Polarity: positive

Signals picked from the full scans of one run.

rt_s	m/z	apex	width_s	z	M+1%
290	721.073	4.8e1	3	-	-
290	1061.145	4.3e1	3	-	-
290	169.978	4.1e1	4	-	-
290	431.035	4.0e1	5	-	-
291	325.059	1.2e2	3	-	-
291	825.331	8.0e1	5	-	-
291	147.934	5.7e1	8	-	-
291	412.011	4.5e1	3	-	-
291	112.017	4.4e1	10	-	-
291	767.123	4.3e1	4	-	-
291	357.012	4.0e1	5	-	-
291	322.214	1.6e2	3	1	22
291	530.261	5.2e1	5	-	-
291	496.247	4.5e1	3	-	-
292	763.174	8.5e1	3	-	-
292	251.186	5.6e1	5	-	-
292	195.067	4.3e1	3	-	-
292	423.084	7.4e1	3	-	-
292	384.185	5.9e1	3	-	-
292	538.837	4.8e1	5	-	-
293	365.173	2.0e2	2	-	-
293	186.973	9.0e1	4	-	-
293	145.956	8.0e1	4	-	-
294	396.034	8.6e1	4	-	-
295	730.091	1.8e2	2	-	-
295	395.011	1.8e2	3	-	-
295	394.038	1.6e2	3	-	-
295	358.116	1.5e2	2	-	-
295	435.029	1.5e2	4	-	-
295	531.033	1.2e2	3	-	-
295	734.084	9.9e1	3	-	-
295	401.003	9.2e1	3	-	-
295	187.982	4.3e1	4	-	-
295	341.089	1.4e2	6	-	-
295	690.200	1.1e2	2	-	-
295	431.030	9.6e1	5	-	-
295	433.110	4.5e1	12	-	-
296	746.122	7.5e1	3	-	-
296	577.040	6.7e1	3	-	-
296	571.031	6.5e1	3	-	-
296	179.041	1.2e2	3	-	-
296	161.955	1.1e2	3	-	-
296	137.993	6.2e1	3	-	-
296	191.083	4.1e1	3	-	-
296	147.001	3.9e1	4	-	-
297	161.957	1.3e2	5	-	-
297	180.034	1.2e2	3	-	-
297	119.055	1.2e2	4	-	-
297	206.993	1.1e2	3	-	-
297	200.020	9.7e1	3	-	-
297	163.949	6.8e1	4	-	-
297	578.038	4.8e1	3	-	-
297	277.964	4.4e1	3	-	-
297	235.969	6.1e1	4	-	-
297	163.952	5.4e1	4	-	-
297	285.934	4.4e1	5	-	-
298	140.999	6.1e1	3	-	-
299	449.111	9.4e1	5	-	-
299	287.057	7.9e1	4	-	-
300	544.270	1.9e2	3	-	-
300	558.667	1.7e2	3	2	62
300	898.370	1.6e2	3	1	49
300	559.667	1.1e2	3	2	54
300	561.214	7.8e1	4	-	-
300	545.264	6.5e1	4	-	-
300	476.134	5.3e1	3	-	-
300	131.087	5.0e1	3	-	-
300	193.051	4.6e1	4	-	-
300	209.158	3.9e1	3	-	-
300	184.986	1.4e2	5	-	-
300	186.973	9.5e1	4	-	-
300	140.994	9.0e1	3	-	-
300	448.240	8.9e1	5	-	-
300	477.641	5.0e1	4	-	-
302	355.117	1.2e2	6	-	-
302	563.081	8.8e1	6	-	-
302	146.065	4.8e1	29	-	-
302	565.079	4.8e1	3	-	-
303	449.117	4.0e1	5	-	-
303	317.067	2.0e2	3	1	21
303	515.074	1.8e2	3	1	27
303	338.162	4.1e1	2	-	-
304	176.111	1.6e2	3	-	-
304	476.042	1.3e2	4	-	-
304	391.080	5.3e1	3	-	-
304	178.994	5.1e1	6	-	-
304	191.145	4.6e1	3	-	-
305	182.082	5.0e1	3	-	-
306	350.118	9.9e1	3	-	-
306	423.209	6.3e1	3	-	-
307	186.974	9.2e1	6	-	-
307	512.166	4.5e1	4	-	-
307	140.998	7.7e1	9	-	-
307	393.068	4.4e1	3	-	-
308	142.992	4.6e1	15	-	-
309	147.937	7.4e1	14	-	-
309	154.970	7.1e1	16	-	-
309	182.967	5.0e1	5	-	-
310	651.275	1.2e2	4	-	-
311	292.013	5.2e1	4	-	-
